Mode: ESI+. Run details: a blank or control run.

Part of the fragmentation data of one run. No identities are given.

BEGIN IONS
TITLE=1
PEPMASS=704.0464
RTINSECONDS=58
645.0165 18
644.7520 5
644.0090 100
640.9650 5
623.0144 5
602.0280 5
593.1434 5
573.8979 7
556.1510 5
519.0354 7
469.0488 8
406.9343 6
363.0446 10
330.9142 6
END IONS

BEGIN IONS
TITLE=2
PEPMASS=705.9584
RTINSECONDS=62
645.0182 19
644.0876 6
644.0106 100
567.2867 6
543.9673 7
540.0016 5
533.0168 6
412.9441 6
368.2669 6
354.9790 6
311.0070 10
306.9537 6
289.9064 6
238.0037 7
END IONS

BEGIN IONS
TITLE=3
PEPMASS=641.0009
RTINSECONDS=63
640.9977 100
622.0280 35
603.0290 20
602.0214 22
582.0269 14
548.4760 20
500.1172 18
492.5267 18
376.9609 12
375.0468 17
374.9544 14
311.9651 15
308.9333 24
277.8468 22
END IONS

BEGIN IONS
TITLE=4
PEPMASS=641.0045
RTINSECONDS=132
640.9987 100
604.0270 18
567.9857 17
567.0627 18
507.0671 20
456.1312 18
450.8824 19
443.1030 22
426.9588 18
416.9661 20
356.9595 29
292.0587 20
261.0317 22
224.0200 20
END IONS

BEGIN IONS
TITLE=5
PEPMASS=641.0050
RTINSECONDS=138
641.0113 75
604.0096 48
602.0903 46
602.0231 100
561.3494 51
532.4402 49
520.8773 51
485.9337 44
471.0696 48
394.9717 43
390.4226 44
372.9162 39
311.9360 36
208.0108 43
END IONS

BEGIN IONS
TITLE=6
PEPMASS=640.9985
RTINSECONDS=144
623.0302 59
622.0257 100
499.7750 44
499.6061 58
475.8883 35
472.3586 62
461.4756 50
420.9158 36
417.0002 35
416.9371 36
386.4632 36
338.1753 44
325.8549 35
301.9506 39
END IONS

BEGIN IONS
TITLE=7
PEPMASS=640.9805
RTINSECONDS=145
618.0161 46
602.0391 90
562.0228 46
541.4307 65
540.6348 48
504.9516 100
482.9188 44
467.1128 48
342.9799 50
334.0773 46
293.0366 46
211.2124 46
196.9475 54
153.0618 52
END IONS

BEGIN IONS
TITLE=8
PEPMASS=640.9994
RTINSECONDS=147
641.0030 70
634.5174 57
603.0272 100
602.0089 80
564.1790 50
545.1893 48
539.5194 52
518.0162 43
463.1161 38
375.9539 62
343.9016 47
341.0382 52
332.8977 52
259.0681 42
END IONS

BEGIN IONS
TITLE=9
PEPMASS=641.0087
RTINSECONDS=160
641.0068 100
602.0237 58
600.2745 21
583.3141 21
526.9928 22
460.0440 22
425.0103 20
368.9369 42
309.9938 24
293.1069 21
270.0347 22
262.9761 20
248.0034 24
240.9923 21
END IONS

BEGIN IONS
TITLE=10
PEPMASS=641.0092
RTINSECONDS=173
641.0062 100
631.5199 29
544.4962 24
535.1080 19
516.7986 20
508.1483 18
488.8846 20
467.8918 19
447.0306 20
387.0571 18
333.0912 19
279.9431 23
226.0283 20
147.0717 20
END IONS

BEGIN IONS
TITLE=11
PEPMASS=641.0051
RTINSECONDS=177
602.0186 78
582.0239 100
550.9962 36
540.5054 47
522.0391 39
491.9278 44
435.9812 42
357.9673 50
345.9048 47
341.3575 36
257.0698 35
234.0618 51
226.9167 36
208.9654 35
END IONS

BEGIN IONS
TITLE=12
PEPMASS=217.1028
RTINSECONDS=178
217.1034 100
211.0043 6
193.0018 9
188.0893 11
177.0007 6
173.0491 7
128.9840 6
END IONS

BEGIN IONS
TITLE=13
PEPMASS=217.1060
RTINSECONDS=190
217.1053 100
211.0166 13
209.0324 7
195.0538 7
195.0132 14
192.9976 8
191.0061 7
183.0822 8
179.0007 7
169.9507 7
167.0189 8
163.1141 6
147.0312 7
86.0933 7
END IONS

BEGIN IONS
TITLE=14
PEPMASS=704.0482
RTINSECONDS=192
646.0157 9
645.0212 24
644.0121 100
608.0314 10
591.1513 12
574.8964 10
566.0748 7
455.9797 12
444.1280 12
437.0235 7
354.3626 8
354.0128 11
304.0084 8
128.9830 9
END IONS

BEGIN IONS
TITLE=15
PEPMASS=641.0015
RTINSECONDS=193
602.0211 100
582.0526 42
577.9072 51
544.4352 98
541.9985 62
531.1835 53
483.4844 53
468.8500 56
459.4414 49
441.8976 56
421.9024 42
335.9077 49
319.1198 53
230.9277 51
END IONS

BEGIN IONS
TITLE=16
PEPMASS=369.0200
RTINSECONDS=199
367.1559 100
356.1123 63
349.0077 53
348.7324 61
297.9936 51
295.0543 69
266.0502 65
251.1613 55
248.9734 53
227.0197 55
210.9646 55
204.9873 49
193.1241 63
149.0962 49
END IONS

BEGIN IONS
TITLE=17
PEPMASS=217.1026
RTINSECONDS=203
217.1046 100
215.0891 7
212.9785 6
171.0083 8
167.0764 6
133.9751 6
128.9898 5
99.0452 8
95.0175 9
84.9624 6
END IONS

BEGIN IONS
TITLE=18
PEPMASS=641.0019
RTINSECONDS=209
641.0078 56
623.0468 26
622.0357 36
602.0188 100
557.2462 29
554.9871 24
533.9418 31
458.0436 25
399.9832 25
386.0428 24
307.1530 28
298.0624 33
171.0005 35
155.0126 23
END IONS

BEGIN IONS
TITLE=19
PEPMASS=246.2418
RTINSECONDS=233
246.2444 100
228.2326 7
225.9766 7
219.0987 11
217.0199 6
212.0018 8
185.0410 6
178.0832 7
173.0456 8
169.9834 9
151.0035 8
135.1160 7
120.0827 8
82.9431 7
END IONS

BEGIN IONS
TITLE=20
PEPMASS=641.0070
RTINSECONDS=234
608.6627 72
602.0064 100
587.9995 66
545.9615 85
529.3700 57
475.0679 68
466.1244 60
459.9814 55
424.8914 62
267.9507 64
264.9606 53
226.9555 60
210.0622 74
125.9913 60
END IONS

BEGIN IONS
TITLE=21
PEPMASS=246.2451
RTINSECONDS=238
246.2421 100
229.2333 7
220.9769 4
203.1358 6
202.0242 6
191.0173 5
176.0316 8
142.0157 5
122.9650 7
107.0877 4
106.0856 6
85.1045 6
END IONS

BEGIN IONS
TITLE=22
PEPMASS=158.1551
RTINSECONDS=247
158.1537 100
146.9570 9
141.0941 8
141.0300 7
140.0339 10
135.0128 9
128.0235 8
127.0267 6
115.9596 6
115.0521 7
112.0919 5
107.0000 16
97.0643 7
END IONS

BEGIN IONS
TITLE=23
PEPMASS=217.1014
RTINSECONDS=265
217.1031 100
215.1383 8
210.9900 8
197.0089 8
191.0244 6
183.0924 6
181.1227 7
180.0454 8
175.9820 6
174.9786 6
169.0054 9
165.0068 7
147.9995 7
97.9877 6
END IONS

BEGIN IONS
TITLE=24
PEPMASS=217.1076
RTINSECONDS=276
217.1053 100
214.0403 8
195.0224 4
192.9826 6
184.0268 10
183.1288 10
183.0136 16
181.1205 7
176.9462 6
152.8992 6
151.9452 7
133.9301 6
128.9827 8
END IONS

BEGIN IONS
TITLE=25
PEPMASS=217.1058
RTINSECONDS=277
217.1040 100
193.0309 9
193.0018 16
179.0036 6
167.0022 10
155.0862 5
144.0105 10
141.0535 7
139.0751 9
135.0066 9
133.9257 7
119.0859 9
END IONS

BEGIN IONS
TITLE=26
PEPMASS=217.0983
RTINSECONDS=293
213.9565 57
196.1244 50
189.0124 100
188.0904 79
176.9663 62
172.0797 50
145.9605 64
END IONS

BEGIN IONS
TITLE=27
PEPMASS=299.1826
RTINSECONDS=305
299.1822 100
297.2364 8
270.0810 7
269.0155 7
265.0963 7
255.0201 12
252.0581 7
248.9942 10
247.0495 7
241.1463 7
207.0425 8
195.1004 6
175.0309 6
165.0151 13
END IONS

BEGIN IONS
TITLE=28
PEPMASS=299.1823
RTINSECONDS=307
299.1849 100
280.1907 8
279.1938 6
261.0027 12
259.0332 9
253.1761 7
247.0762 6
239.0820 6
231.0415 11
229.1018 8
227.9947 11
204.9321 5
187.0413 7
184.9412 10
END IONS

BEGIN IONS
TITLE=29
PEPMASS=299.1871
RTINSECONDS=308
285.1207 39
283.1684 100
254.1854 69
244.9886 43
239.1051 65
229.0741 41
212.9517 45
178.8940 35
175.0738 45
172.9392 35
167.9894 37
138.1191 49
85.0972 76
END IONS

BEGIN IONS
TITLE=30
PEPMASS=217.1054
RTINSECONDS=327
217.1025 100
205.0450 6
203.0231 8
202.9294 10
200.0649 8
193.0081 7
174.9553 6
163.1122 6
160.0607 6
153.1668 8
94.0629 6
84.0539 9
END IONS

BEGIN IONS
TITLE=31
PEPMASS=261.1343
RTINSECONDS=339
252.9426 54
226.0398 71
219.1694 63
207.0548 46
189.9679 100
174.1021 39
135.9560 51
118.0038 51
109.1059 54
100.9896 54
END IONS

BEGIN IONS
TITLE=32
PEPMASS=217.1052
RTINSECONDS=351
217.1046 100
215.0201 5
214.0156 7
193.0063 9
185.0644 5
174.9897 6
174.9700 6
170.9858 8
165.0334 6
153.9897 5
146.9952 4
80.9465 13
END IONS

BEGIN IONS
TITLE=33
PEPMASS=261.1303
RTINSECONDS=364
261.1303 100
237.9542 11
233.9599 9
232.0464 7
220.9454 8
211.0193 6
210.0651 6
183.0163 13
161.0103 7
END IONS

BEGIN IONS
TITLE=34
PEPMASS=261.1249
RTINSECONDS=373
238.9417 100
206.9810 78
199.0229 66
151.0234 66
129.0711 56
END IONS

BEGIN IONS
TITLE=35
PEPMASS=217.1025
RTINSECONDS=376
217.1042 100
204.1418 6
203.1023 6
192.0041 10
190.0990 10
175.0983 11
174.9886 7
156.9845 7
152.0017 8
146.0783 6
END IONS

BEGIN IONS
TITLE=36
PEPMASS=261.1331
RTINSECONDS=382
261.1309 100
238.8749 8
237.0282 6
203.1168 11
187.1826 7
184.9869 6
165.0089 6
149.1323 4
99.1181 7
80.9533 5
END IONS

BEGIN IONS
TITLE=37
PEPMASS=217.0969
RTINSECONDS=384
215.1044 59
195.0930 100
195.0575 88
192.9180 56
178.0125 56
170.9842 66
165.0088 69
152.0422 91
146.9938 56
131.9812 94
END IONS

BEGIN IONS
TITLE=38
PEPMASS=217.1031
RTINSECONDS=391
217.1023 100
200.0055 7
177.0658 13
176.9762 12
174.9825 11
151.9387 8
133.9310 6
85.0520 7
82.9458 7
END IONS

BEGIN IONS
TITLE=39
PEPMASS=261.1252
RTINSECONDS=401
258.7556 55
244.1295 76
147.9750 100
END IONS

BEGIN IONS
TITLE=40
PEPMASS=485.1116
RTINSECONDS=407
485.1159 100
463.0086 6
430.2711 7
399.0366 7
391.0610 6
381.0961 9
335.0354 5
314.2691 6
297.1459 8
290.9690 8
289.9297 8
243.9547 7
173.0233 6
159.0388 6
END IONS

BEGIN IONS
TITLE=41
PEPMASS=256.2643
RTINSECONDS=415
256.2613 100
228.9957 6
213.1463 7
165.1019 5
111.1161 7
102.0875 6
93.0676 8
END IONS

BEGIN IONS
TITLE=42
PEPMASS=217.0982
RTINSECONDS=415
200.0282 90
169.9477 64
158.0971 68
153.0527 84
136.0816 71
108.9577 84
77.0046 100
END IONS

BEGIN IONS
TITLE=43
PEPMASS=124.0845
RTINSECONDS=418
124.0865 100
92.9455 6
END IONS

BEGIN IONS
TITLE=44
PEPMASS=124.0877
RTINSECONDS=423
124.0858 100
83.0561 4
END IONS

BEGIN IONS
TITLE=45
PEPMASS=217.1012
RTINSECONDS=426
217.1038 100
194.9442 7
192.9828 6
187.0612 6
176.9225 4
175.9514 5
END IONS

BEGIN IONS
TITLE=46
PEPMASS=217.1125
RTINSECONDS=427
176.9543 64
133.9275 100
80.9482 45
END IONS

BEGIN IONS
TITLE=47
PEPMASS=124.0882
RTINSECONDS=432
124.0858 100
94.0346 4
END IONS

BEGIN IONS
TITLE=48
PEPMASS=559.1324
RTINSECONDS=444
559.1354 100
556.5386 14
433.1200 15
425.1457 9
407.1190 10
372.1131 12
371.1112 9
358.0798 8
311.2925 8
300.0626 11
226.0576 10
225.0559 13
208.8899 11
192.9826 11
END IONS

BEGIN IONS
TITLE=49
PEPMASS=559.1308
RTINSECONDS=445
559.1302 100
411.1985 2
375.0668 2
374.0958 4
373.0910 3
372.1263 2
371.0944 2
331.0686 2
301.0688 2
299.0758 6
229.0489 2
224.0581 3
223.0661 5
217.0978 2
END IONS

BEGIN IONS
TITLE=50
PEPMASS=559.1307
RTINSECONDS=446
559.1313 100
557.3813 2
553.8062 2
373.1020 4
372.1060 3
371.1042 3
356.0747 2
301.0535 2
300.0782 3
298.0910 3
227.0347 2
226.0606 3
225.0608 3
223.0641 3
END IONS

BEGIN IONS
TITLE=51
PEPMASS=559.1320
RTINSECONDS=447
559.1317 100
546.8976 3
472.6875 2
459.0084 3
373.1043 4
371.0980 4
354.0841 2
340.0276 2
300.0697 4
287.0074 2
269.0004 2
225.0596 3
224.0633 3
97.1029 2
END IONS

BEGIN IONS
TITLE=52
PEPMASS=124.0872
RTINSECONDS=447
124.0865 100
102.9582 6
END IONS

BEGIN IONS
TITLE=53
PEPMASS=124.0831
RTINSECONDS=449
124.0862 100
111.0302 5
84.9608 7
83.0591 4
END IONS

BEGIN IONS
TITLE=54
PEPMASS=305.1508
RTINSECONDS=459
303.1987 54
303.1314 100
287.0354 46
263.9023 94
245.1132 66
178.0816 63
END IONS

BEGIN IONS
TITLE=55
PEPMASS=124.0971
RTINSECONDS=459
78.0317 100
END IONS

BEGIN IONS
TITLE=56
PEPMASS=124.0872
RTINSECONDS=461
124.0865 100
108.0585 8
END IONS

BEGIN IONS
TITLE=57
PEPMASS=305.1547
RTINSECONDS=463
305.1533 100
303.1190 10
263.0168 6
261.0563 4
192.0031 6
177.0688 4
149.0672 5
107.0470 7
END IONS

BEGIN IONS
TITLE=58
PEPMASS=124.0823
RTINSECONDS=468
124.0873 100
124.0387 8
123.0934 11
END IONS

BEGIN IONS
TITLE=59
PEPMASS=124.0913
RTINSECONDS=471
83.0591 100
END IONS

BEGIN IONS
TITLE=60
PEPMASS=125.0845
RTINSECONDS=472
125.0831 100
83.0603 5
END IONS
